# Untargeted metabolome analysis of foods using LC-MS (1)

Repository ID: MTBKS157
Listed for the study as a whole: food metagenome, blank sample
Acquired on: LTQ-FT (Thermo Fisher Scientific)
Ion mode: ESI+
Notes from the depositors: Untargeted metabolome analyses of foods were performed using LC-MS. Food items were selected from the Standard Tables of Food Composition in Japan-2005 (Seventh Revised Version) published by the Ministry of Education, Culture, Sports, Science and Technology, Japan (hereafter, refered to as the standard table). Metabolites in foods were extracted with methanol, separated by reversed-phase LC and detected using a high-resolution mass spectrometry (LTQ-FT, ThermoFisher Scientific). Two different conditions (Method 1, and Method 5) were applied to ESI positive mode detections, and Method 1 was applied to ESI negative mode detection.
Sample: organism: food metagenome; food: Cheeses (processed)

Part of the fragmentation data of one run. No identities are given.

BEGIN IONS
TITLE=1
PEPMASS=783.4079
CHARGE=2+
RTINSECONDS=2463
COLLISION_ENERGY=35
244.1399 8
507.4048 3
530.4185 3
531.0543 3
644.0955 6
652.6519 100
653.6037 13
701.8077 3
710.7331 5
733.9185 3
734.7325 4
766.5846 2
816.7010 2
1059.6144 24
1060.5686 26
1061.6519 9
1303.8336 4
1304.6694 3
1305.5829 2
1322.6913 42
1323.7103 33
1324.8187 12
END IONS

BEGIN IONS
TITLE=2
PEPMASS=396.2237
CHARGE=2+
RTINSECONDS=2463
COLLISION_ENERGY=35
166.0651 13
167.0714 6
322.2644 100
323.2478 71
324.2614 8
339.0469 20
340.1829 11
364.7422 6
378.7612 20
379.4806 9
387.8449 97
424.1065 13
425.0908 20
435.3120 17
436.3497 25
452.1797 63
453.1416 73
454.2048 8
549.3996 11
608.4312 15
609.4678 55
610.5014 10
END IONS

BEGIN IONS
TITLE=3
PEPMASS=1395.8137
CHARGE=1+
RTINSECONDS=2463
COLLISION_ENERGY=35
772.4316 32
823.3724 28
915.6018 14
1054.7753 15
1061.5647 42
1138.8347 27
1205.0328 15
1211.3977 74
1316.2650 100
1380.5128 90
END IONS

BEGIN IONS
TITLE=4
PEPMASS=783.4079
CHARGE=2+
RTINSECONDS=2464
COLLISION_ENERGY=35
244.1490 7
245.1647 2
530.6492 4
643.8068 3
644.6196 6
653.0001 100
654.0123 9
662.4857 3
710.8394 3
711.4399 3
734.7853 3
775.2849 3
1059.7090 12
1060.6444 23
1061.5847 15
1062.6947 5
1304.6847 6
1305.7063 4
1322.8489 12
1323.8015 51
1324.7416 21
1325.8124 4
END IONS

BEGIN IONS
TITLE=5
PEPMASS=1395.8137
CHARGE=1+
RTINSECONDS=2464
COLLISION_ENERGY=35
556.1711 44
599.0781 39
698.4506 76
767.2909 17
785.7190 26
879.5009 22
1139.7611 28
1145.2644 47
1146.8217 98
1182.0269 51
1187.9893 17
1208.4148 19
1218.4414 59
1225.0742 100
1261.9072 70
1289.2729 58
1291.3503 49
1305.0060 40
1311.7533 32
1331.5353 46
1332.2666 84
1352.8130 29
END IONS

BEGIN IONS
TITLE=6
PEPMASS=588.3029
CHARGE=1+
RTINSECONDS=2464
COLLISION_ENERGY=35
166.1026 3
169.1115 3
197.0933 14
209.0546 2
229.1473 2
263.1766 34
308.3064 5
326.1489 100
343.2333 3
374.1696 14
392.2808 27
423.4052 9
428.2144 8
429.3627 2
439.1941 2
456.1824 45
457.2141 9
500.2495 8
501.2549 4
552.1406 2
569.3878 8
570.4252 14
END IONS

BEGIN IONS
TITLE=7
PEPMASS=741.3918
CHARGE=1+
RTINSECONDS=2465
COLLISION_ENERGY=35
230.0440 10
337.3181 6
365.2576 12
425.2465 2
439.3680 3
466.2516 2
467.3273 8
480.4877 2
484.2852 27
494.4068 5
497.2584 6
512.3199 100
594.3242 13
604.4034 2
609.4206 7
627.4526 6
706.4669 7
723.5567 9
724.4644 89
END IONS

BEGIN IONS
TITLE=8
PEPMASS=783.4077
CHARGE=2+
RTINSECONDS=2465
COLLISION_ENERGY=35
244.1408 10
479.3071 3
507.2067 4
530.7426 7
531.5211 3
644.6642 6
652.8197 100
653.6059 47
710.9351 7
711.6790 3
734.7381 4
775.2641 4
1059.7158 17
1060.6343 33
1061.5959 23
1062.6880 7
1304.7677 7
1305.8053 4
1322.8900 16
1323.7627 62
1324.7466 34
1325.7227 7
END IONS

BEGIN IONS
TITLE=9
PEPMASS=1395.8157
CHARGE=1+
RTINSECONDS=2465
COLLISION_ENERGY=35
530.2166 26
698.4747 100
725.5449 21
908.7784 18
1077.6537 38
1125.8860 30
1129.9131 51
1148.1345 18
1170.8086 32
1198.7916 41
1210.1024 28
1224.8335 18
1226.9139 25
1240.2251 25
1269.1110 49
1331.3977 56
1339.3320 65
1357.8407 59
1363.6112 23
1366.3615 32
1367.0935 21
1379.5978 53
END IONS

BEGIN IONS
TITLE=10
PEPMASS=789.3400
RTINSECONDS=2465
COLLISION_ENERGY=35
245.0512 18
382.1583 26
408.2159 17
468.5275 8
473.9368 6
500.2164 17
515.8255 6
517.2381 31
528.5068 14
532.3759 4
545.1933 100
555.4430 7
640.5347 9
657.4717 6
675.5544 12
676.3683 7
700.9863 7
706.4060 4
707.0970 5
770.4084 8
771.4800 14
772.6876 6
END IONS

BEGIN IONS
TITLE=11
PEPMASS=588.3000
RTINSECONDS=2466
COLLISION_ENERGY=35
166.0367 3
169.1014 3
197.0107 14
228.0450 3
263.1851 39
308.2554 4
326.2291 100
343.1689 3
374.1581 15
392.1149 28
423.2660 6
428.1650 11
429.1723 2
439.3016 3
456.1660 44
457.1693 10
500.3520 16
501.5072 4
552.0906 2
553.3359 2
569.3270 5
570.4243 13
END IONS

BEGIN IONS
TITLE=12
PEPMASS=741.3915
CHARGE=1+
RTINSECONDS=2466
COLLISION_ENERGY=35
230.2081 9
337.2052 5
365.2630 9
439.4658 3
467.4145 6
484.3217 22
494.2745 4
497.3866 9
512.3231 87
577.5279 2
594.3876 11
609.5712 4
627.3635 5
706.4743 6
724.3410 100
END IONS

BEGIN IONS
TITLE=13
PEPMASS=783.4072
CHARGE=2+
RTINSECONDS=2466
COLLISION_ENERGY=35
244.0901 5
245.1468 2
507.2551 3
530.6771 7
644.1555 4
652.9859 100
653.9919 9
702.1164 3
711.1010 6
734.6101 3
775.1855 3
1059.5875 9
1060.6501 25
1061.6610 14
1062.6824 3
1304.6719 4
1305.6875 4
1322.8340 11
1323.7368 49
1324.7269 23
1325.8330 6
END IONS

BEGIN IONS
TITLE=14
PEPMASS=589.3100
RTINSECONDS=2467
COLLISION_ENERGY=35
169.0608 3
197.0501 16
263.1230 35
264.1757 6
298.1157 2
308.2446 3
326.1465 100
327.2900 14
374.1672 14
375.1931 3
392.1459 25
393.2807 3
423.3491 6
456.0589 2
457.1881 8
501.2645 5
570.3170 12
571.4234 3
END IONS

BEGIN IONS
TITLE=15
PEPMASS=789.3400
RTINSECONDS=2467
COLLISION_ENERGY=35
234.9105 9
245.1280 22
311.1789 7
353.1533 8
382.0359 23
408.3621 19
457.3779 9
500.3456 13
517.3137 32
527.3029 5
528.3394 5
545.2033 100
555.2010 7
629.3463 6
641.4193 6
642.4955 11
657.6540 19
675.4319 23
685.5307 6
731.9149 31
771.3448 36
772.6559 9
END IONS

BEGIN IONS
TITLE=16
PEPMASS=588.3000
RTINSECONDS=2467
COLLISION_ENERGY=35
169.1346 3
196.9959 17
263.1956 41
298.1797 2
308.2832 5
326.1599 100
343.2080 3
374.1985 20
392.2062 31
423.3738 7
428.2565 10
429.2936 2
438.3889 3
439.3534 3
456.2155 44
457.3081 7
499.7805 4
500.4484 12
501.3366 4
569.3251 5
570.2950 16
578.4330 3
END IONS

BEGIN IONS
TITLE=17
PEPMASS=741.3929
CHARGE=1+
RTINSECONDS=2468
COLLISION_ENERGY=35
230.1007 8
268.2011 2
337.2587 6
365.2789 12
425.3365 2
439.2573 2
467.3178 9
484.3688 28
494.4383 6
497.3312 6
512.3304 100
594.3892 16
604.4881 3
609.4459 7
627.2610 7
654.4963 2
706.3278 7
723.7279 17
724.4439 84
END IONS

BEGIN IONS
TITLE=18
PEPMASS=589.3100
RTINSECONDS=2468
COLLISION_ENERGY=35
169.1103 4
197.0413 13
263.1268 32
264.1446 4
298.2029 2
308.1630 4
326.1953 100
327.1736 12
374.1360 14
375.1785 3
392.1984 32
393.2128 6
423.2679 7
456.2481 3
457.2547 8
501.3203 2
570.3375 10
571.3921 4
END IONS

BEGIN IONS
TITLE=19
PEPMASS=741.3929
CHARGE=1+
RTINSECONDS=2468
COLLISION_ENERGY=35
230.1799 8
337.1222 5
365.2340 14
467.3638 8
468.2081 5
484.4048 20
485.3356 25
494.5049 4
495.4255 5
497.4714 4
512.3140 91
513.3131 92
594.4258 9
595.4599 12
610.3760 9
627.4190 6
628.5688 9
706.4247 6
707.4395 8
719.4483 9
724.4273 78
725.4901 100
END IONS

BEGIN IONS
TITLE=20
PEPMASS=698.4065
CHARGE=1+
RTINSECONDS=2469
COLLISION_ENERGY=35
226.1190 5
258.2181 2
339.2501 3
340.1519 2
355.2051 10
357.2020 5
440.3998 2
453.0366 3
454.2406 10
468.3528 20
470.3888 9
488.3564 3
532.4493 2
539.3614 21
549.3965 13
550.4299 9
567.3406 100
585.3286 7
680.3563 8
END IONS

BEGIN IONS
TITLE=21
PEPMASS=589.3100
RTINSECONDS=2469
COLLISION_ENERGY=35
166.0755 3
169.1047 3
196.9715 13
263.1122 35
264.1315 4
298.3101 2
308.2421 6
326.1363 100
327.2340 15
374.1620 13
375.1358 3
392.1843 28
393.2877 4
423.3202 5
456.1304 3
457.2902 7
501.3275 3
570.2753 9
571.4660 5
END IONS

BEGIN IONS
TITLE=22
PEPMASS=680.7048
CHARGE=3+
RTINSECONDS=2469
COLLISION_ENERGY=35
249.2216 4
277.0922 8
377.2249 3
405.2298 3
579.1301 9
583.0022 30
588.9901 30
635.5934 24
643.3326 6
669.2282 3
790.2886 49
791.2305 5
818.5977 64
819.2079 63
820.3776 3
874.0560 33
874.6966 33
882.8112 100
883.7055 10
1935.4211 6
1954.6829 16
1966.6013 7
END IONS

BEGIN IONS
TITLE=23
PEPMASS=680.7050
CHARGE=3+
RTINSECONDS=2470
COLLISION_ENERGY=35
249.0889 4
277.0968 6
405.2784 3
462.2902 5
579.0000 5
582.9152 27
588.9068 28
635.4067 12
636.0781 4
643.2939 7
646.7239 3
790.1965 41
810.1356 3
818.7567 100
819.9232 3
874.2930 55
882.7615 75
883.6992 3
964.3297 5
1966.3727 4
1979.4626 3
1993.4901 6
END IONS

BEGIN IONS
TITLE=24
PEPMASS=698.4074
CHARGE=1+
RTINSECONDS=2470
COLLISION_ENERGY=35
226.1270 4
339.2020 5
355.2378 11
357.2766 5
450.1854 4
453.0173 3
454.2542 9
468.3300 22
470.3073 6
488.2278 4
532.2941 2
539.4816 23
549.3409 11
550.3560 10
567.3329 100
585.4263 10
680.3118 10
END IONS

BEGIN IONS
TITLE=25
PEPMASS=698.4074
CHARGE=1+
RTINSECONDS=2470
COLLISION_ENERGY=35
226.1623 3
339.2693 3
340.1969 2
355.2233 7
357.2434 4
450.2054 3
453.2389 3
454.2831 8
468.2760 19
469.3495 4
470.3664 6
488.3392 4
539.3936 18
540.4108 5
549.3355 10
550.3434 12
567.3564 100
568.3656 27
585.3124 9
586.4409 2
680.4567 8
681.5268 2
END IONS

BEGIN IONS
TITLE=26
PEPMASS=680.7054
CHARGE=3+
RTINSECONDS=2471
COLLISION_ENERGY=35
249.1516 5
277.1153 6
405.1785 4
462.1125 3
579.0970 7
583.0036 32
588.9164 26
589.7084 3
635.6270 25
643.3997 5
790.2729 48
791.2228 6
810.3210 2
818.5482 65
819.2122 61
874.2646 61
875.0995 8
882.8508 100
883.6776 18
884.6213 4
964.7477 3
1967.4124 13
END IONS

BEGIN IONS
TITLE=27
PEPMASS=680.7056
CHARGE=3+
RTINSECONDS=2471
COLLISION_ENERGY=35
249.0817 3
277.1028 4
405.2988 3
462.2882 2
579.0599 4
582.9108 24
588.8782 24
635.6312 14
643.1533 6
646.5407 2
790.2274 36
809.9078 2
818.7238 100
819.7650 4
874.1987 56
882.8105 71
883.8392 3
964.1680 4
1959.8282 3
1964.0599 4
1980.8049 3
1991.2281 4
END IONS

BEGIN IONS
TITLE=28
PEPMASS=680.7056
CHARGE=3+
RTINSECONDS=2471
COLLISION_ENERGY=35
249.1530 4
277.0432 7
405.2753 5
579.0270 4
583.1408 34
589.0246 27
635.7669 19
643.3622 4
790.0579 20
790.8106 30
818.8516 100
819.8261 17
873.9583 26
874.5816 36
875.2145 11
882.5547 38
883.3470 54
964.7478 6
1931.8512 6
1933.4122 6
1943.6442 21
1953.7234 10
END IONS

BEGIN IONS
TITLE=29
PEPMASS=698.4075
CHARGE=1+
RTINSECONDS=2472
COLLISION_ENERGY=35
226.1827 4
257.9943 2
339.1871 3
340.0539 3
355.3235 10
357.3265 5
450.1818 4
453.2030 3
454.2700 10
468.3275 21
470.2863 9
488.3862 3
532.2697 3
539.4639 20
549.3206 13
550.4130 8
567.3342 100
585.3700 10
680.4220 10
END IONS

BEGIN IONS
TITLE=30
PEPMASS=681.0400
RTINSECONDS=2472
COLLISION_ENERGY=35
249.1881 13
277.0717 20
377.3009 7
379.2181 4
405.1807 20
462.1276 13
478.3204 9
522.1353 8
527.4111 4
578.9888 14
579.6385 4
583.0086 100
588.8925 52
589.6556 7
627.4486 4
635.6274 68
636.5096 6
637.8170 4
643.3593 27
644.5588 6
646.6468 15
669.5446 4
END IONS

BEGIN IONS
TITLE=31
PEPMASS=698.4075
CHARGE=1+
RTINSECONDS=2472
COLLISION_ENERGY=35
226.1258 3
340.1333 3
355.2709 9
357.3275 4
450.2089 3
454.3663 9
455.3004 3
468.2880 19
469.3134 6
470.3458 6
488.3477 3
539.3803 17
540.5143 5
549.3465 8
550.3611 10
551.4379 3
567.3515 100
568.4086 29
585.3814 8
586.4897 3
680.4139 7
681.4894 3
END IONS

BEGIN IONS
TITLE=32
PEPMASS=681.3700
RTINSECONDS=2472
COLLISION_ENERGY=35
249.1297 11
277.0653 26
278.1632 4
292.1073 4
377.2994 9
405.3185 14
462.2812 18
463.1904 4
478.2257 10
513.5137 4
522.1110 10
579.0570 15
583.0988 100
589.0071 98
589.8894 3
590.9701 3
635.6452 66
637.1094 7
643.0761 8
644.2670 12
646.7715 12
669.7320 4
END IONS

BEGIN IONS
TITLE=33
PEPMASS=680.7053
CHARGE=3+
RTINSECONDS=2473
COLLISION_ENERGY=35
249.1239 4
277.0688 6
405.2161 4
462.3098 4
579.1400 7
583.0554 30
589.1250 25
635.7267 19
643.2244 8
646.8481 5
790.0250 19
790.7075 26
818.7980 100
819.6547 26
874.2996 52
875.1584 16
882.8550 70
883.6651 15
884.4617 4
1951.1014 10
1987.8744 3
1997.9882 4
END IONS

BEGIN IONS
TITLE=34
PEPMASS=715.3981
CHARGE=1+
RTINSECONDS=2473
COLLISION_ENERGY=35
357.1456 3
452.1740 3
453.1799 2
454.2895 4
470.1268 2
471.3249 12
488.2473 2
521.6794 2
522.4037 6
539.1954 9
549.4610 4
550.2345 12
556.4136 9
566.5718 7
567.3141 43
584.3146 100
663.5195 3
680.4058 9
681.3553 2
697.5596 15
698.4241 19
END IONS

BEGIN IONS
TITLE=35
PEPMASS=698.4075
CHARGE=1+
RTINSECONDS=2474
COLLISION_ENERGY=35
226.0447 3
339.3215 4
355.2013 10
357.2364 5
450.2513 5
453.0471 3
454.2693 10
455.3261 3
468.3041 21
469.2718 5
470.3409 7
488.3446 4
532.3177 3
539.4639 18
540.4026 4
549.3657 9
550.3701 10
567.3488 100
568.3809 24
585.3602 7
680.4476 10
681.4579 3
END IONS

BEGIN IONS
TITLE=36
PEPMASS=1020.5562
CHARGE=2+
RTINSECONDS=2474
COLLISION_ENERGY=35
627.4808 33
644.4946 100
818.4493 36
819.1455 33
873.9836 88
874.6658 47
946.1936 30
954.8330 53
963.7452 42
964.4821 29
998.4771 49
1003.4774 96
1004.2001 29
1042.6472 90
1043.6935 37
1156.7820 72
1157.7346 44
1269.6393 71
1270.7676 39
1368.8594 28
1396.6012 40
1397.6128 28
END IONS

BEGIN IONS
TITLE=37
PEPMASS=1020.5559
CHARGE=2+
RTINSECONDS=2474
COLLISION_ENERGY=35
627.4208 31
644.5214 76
771.4797 27
810.0986 22
818.5242 64
865.4766 25
874.0070 96
945.6617 27
954.6450 45
955.3044 22
998.4995 45
1003.0861 39
1003.8320 55
1042.6339 100
1139.6732 35
1156.6686 88
1252.6763 32
1269.6830 85
1368.7043 30
1396.6392 47
1619.0565 22
1996.4178 20
END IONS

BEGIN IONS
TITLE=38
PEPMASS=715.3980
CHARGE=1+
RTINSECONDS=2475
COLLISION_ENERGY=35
357.1753 3
358.1847 2
452.2112 4
453.3172 2
454.2721 3
470.4419 3
471.3013 10
488.1903 3
522.2657 6
532.2708 3
539.2877 7
549.2521 4
550.3435 13
556.3279 8
566.5102 4
567.3664 43
584.3302 100
663.2239 4
680.2712 9
681.2488 3
697.3996 13
698.4603 23
END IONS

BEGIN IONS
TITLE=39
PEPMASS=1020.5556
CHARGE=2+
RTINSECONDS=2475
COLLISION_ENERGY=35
644.4755 71
818.6855 54
874.2576 100
884.5133 28
945.7996 40
954.8363 76
964.1831 26
1003.3228 68
1004.1426 27
1011.9860 30
1042.6350 80
1043.6775 38
1156.6978 81
1157.6843 29
1269.7678 70
1270.7947 46
1396.5692 51
1397.7056 27
1900.8578 61
1951.8912 27
1980.7406 28
1998.1769 28
END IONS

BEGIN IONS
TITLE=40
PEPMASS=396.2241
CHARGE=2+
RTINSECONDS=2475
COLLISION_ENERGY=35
166.0843 10
226.1612 3
244.1232 2
304.7512 3
311.0039 5
322.2603 100
339.1380 22
357.1568 2
364.1075 3
378.2767 9
378.9124 5
387.1923 33
387.8719 4
406.9168 2
424.0087 24
435.3158 35
452.2040 81
548.5917 13
591.4202 4
608.4454 47
626.3928 4
END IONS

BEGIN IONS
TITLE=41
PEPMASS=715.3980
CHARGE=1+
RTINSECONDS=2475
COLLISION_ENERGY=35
341.2689 3
452.1380 4
453.1602 3
454.1606 3
471.2504 12
522.3202 4
532.2758 2
539.3934 6
549.4885 4
550.2883 9
551.2833 4
556.3645 7
566.4300 7
567.2797 44
568.2952 12
584.3270 100
585.3195 29
680.2563 8
681.3151 5
697.3979 10
698.4433 24
699.4518 7
END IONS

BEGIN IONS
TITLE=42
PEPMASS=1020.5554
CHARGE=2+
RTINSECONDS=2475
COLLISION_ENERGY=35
627.5058 32
644.5543 63
810.1387 21
818.6138 53
874.0060 84
874.6198 21
945.6385 21
954.8943 41
963.8313 35
981.5906 20
998.5050 35
1003.6649 100
1042.6125 93
1139.8719 29
1156.6631 82
1252.6667 27
1269.7732 81
1368.8279 44
1396.5542 47
1964.2789 31
1992.2914 21
1997.4250 22
END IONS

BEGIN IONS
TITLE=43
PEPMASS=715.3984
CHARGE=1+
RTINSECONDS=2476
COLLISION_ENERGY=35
341.2193 3
357.1903 3
452.1562 4
453.1884 2
454.1730 4
471.2949 12
488.3157 3
522.2426 6
539.4295 7
549.1761 3
550.2919 14
556.3677 8
566.4778 8
567.3229 47
584.2711 100
663.3278 3
680.4135 10
681.4738 3
697.3427 12
698.4307 21
END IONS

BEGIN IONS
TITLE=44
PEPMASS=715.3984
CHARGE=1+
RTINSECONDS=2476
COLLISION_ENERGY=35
357.2478 3
452.1555 3
453.2086 3
454.2605 3
471.2071 12
488.3816 3
522.2557 4
539.2877 7
549.3221 4
550.2443 10
551.3708 3
556.2917 7
567.2249 49
568.2750 13
584.3067 100
585.3073 30
663.3547 4
680.3522 9
681.4127 5
697.4238 12
698.3856 22
699.4105 6
END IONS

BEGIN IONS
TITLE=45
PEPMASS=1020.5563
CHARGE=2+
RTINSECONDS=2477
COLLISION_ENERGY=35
627.5146 46
644.4214 90
818.7775 85
874.0615 80
874.7122 40
945.8250 57
954.8088 57
964.2975 37
998.5544 52
1003.1367 56
1003.8505 90
1012.0674 44
1042.6409 88
1043.6521 42
1139.6763 37
1156.6316 100
1157.7102 38
1269.7583 73
1270.7998 37
1368.8461 49
1396.6141 64
1989.3591 47
END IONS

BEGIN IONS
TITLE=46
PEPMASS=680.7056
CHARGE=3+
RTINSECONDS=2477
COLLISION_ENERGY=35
277.0136 7
462.2417 7
579.0798 7
583.0528 25
589.0384 39
635.6697 21
643.2656 5
789.9927 21
790.6988 31
818.8297 100
819.6722 29
874.2834 51
875.1000 15
875.7017 5
882.5568 34
883.3243 78
1903.4398 6
1923.7357 7
1947.3583 28
1973.6105 7
1982.0984 6
1988.8448 10
END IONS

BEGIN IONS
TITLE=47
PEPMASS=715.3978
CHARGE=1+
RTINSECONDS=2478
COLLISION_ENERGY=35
357.2545 3
452.2043 3
454.2212 5
471.2484 10
488.2817 3
522.3393 3
539.3262 6
549.3423 3
550.2964 11
551.2446 3
556.2911 6
566.5229 9
567.3151 43
568.2921 14
584.3258 100
585.3193 26
663.1881 3
680.2846 7
681.3643 6
697.4272 9
698.4048 23
699.3796 7
END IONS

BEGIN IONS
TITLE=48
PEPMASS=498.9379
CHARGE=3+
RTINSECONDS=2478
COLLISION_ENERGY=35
219.1160 5
247.0508 9
318.0991 3
589.5549 25
625.1395 100
626.0549 3
674.6804 5
END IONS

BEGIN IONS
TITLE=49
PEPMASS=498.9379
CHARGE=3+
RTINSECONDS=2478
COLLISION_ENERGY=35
219.1876 5
247.0262 10
318.0691 3
589.6253 21
590.4313 5
625.1850 100
626.0849 12
674.6684 3
END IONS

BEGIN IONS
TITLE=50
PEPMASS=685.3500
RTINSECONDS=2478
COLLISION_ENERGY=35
240.1278 4
243.0928 3
351.3396 3
369.3023 8
372.2844 5
485.2928 4
486.3192 5
503.2736 50
504.3102 6
528.2617 12
597.3599 22
598.4400 3
610.8375 3
619.5343 62
641.2811 6
642.3456 6
659.3539 100
660.3708 19
661.8309 4
662.5305 3
667.5325 6
675.9358 3
END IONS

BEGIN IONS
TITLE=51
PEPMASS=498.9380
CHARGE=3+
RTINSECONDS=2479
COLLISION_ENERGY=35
219.0820 6
246.9965 6
589.5634 20
625.1318 100
626.2264 2
674.5273 2
END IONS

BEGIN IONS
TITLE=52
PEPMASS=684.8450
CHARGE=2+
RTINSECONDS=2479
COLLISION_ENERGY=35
243.1200 3
369.2720 8
372.3129 4
485.2064 4
486.3354 4
503.2867 36
528.2715 11
597.3724 17
610.5978 4
619.4338 43
641.3150 7
642.3347 5
659.3090 70
667.3566 5
710.4160 100
772.5217 21
866.4875 75
980.5261 5
1000.5754 23
1108.5769 6
1129.5021 12
1237.6252 9
END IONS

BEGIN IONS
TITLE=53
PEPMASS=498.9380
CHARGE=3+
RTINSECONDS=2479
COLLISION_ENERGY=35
219.0795 4
247.0153 9
318.1277 3
589.6484 22
625.1622 100
625.9782 13
674.6996 6
END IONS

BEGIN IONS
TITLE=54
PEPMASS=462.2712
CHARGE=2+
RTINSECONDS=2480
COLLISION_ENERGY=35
211.1334 3
357.3922 6
405.9455 100
451.3220 4
550.4355 7
551.4903 2
713.4879 31
714.5903 8
810.5574 15
811.6001 4
END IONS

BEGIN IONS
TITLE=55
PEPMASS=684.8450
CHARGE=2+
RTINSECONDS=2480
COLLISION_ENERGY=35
369.2486 8
372.2841 6
503.2413 34
504.4382 5
528.2297 10
597.3376 18
619.5132 49
641.3947 8
642.2985 5
659.3054 75
660.3201 17
667.0903 5
710.4089 100
711.5236 18
772.4531 16
866.4776 75
867.4693 19
1000.5300 20
1001.5305 5
1108.5222 7
1129.4570 12
1237.6039 6
END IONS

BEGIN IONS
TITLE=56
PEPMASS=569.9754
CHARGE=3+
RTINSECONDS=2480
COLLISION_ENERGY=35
219.1538 4
247.0801 9
318.1112 4
488.1641 17
696.1361 68
731.6733 100
732.6393 4
END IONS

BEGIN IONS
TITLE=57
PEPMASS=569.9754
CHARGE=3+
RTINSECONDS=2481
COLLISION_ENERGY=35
219.0747 3
246.9949 7
318.1519 5
464.4014 3
488.1940 17
696.1793 54
697.0766 6
723.2639 2
731.7216 100
732.5500 10
END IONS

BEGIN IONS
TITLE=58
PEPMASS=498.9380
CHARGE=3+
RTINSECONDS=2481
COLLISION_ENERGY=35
219.1055 6
247.1268 7
589.6155 22
625.1556 100
674.5474 5
END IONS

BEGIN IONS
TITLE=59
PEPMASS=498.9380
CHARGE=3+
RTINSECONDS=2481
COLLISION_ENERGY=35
219.1942 8
246.9894 12
248.1617 2
318.1065 4
589.4116 18
590.0412 14
624.9894 100
625.6265 78
674.6711 7
END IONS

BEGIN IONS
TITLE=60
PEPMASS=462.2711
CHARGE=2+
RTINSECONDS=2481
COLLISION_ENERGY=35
211.1073 3
357.4311 6
405.9359 100
407.1460 2
451.4656 5
550.5895 7
713.5193 30
714.5154 10
810.5338 15
811.5290 5
END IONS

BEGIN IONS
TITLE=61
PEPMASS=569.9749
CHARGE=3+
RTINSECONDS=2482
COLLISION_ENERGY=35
219.1675 6
247.0204 11
248.0829 3
318.1949 8
488.1202 18
696.1663 100
697.1153 10
731.4880 94
732.1230 81
END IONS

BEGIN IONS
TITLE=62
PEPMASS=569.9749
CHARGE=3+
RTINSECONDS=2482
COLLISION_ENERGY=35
219.2308 2
247.0242 6
318.1368 4
488.1511 15
696.1719 65
731.6541 100
END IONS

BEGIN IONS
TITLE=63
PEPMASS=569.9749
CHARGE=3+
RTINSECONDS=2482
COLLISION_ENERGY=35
219.0652 7
246.9957 12
318.1274 9
464.5526 4
488.2501 43
687.7043 2
696.2117 100
697.1009 14
722.9291 2
731.4366 92
732.1779 96
733.2074 4
781.1630 2
END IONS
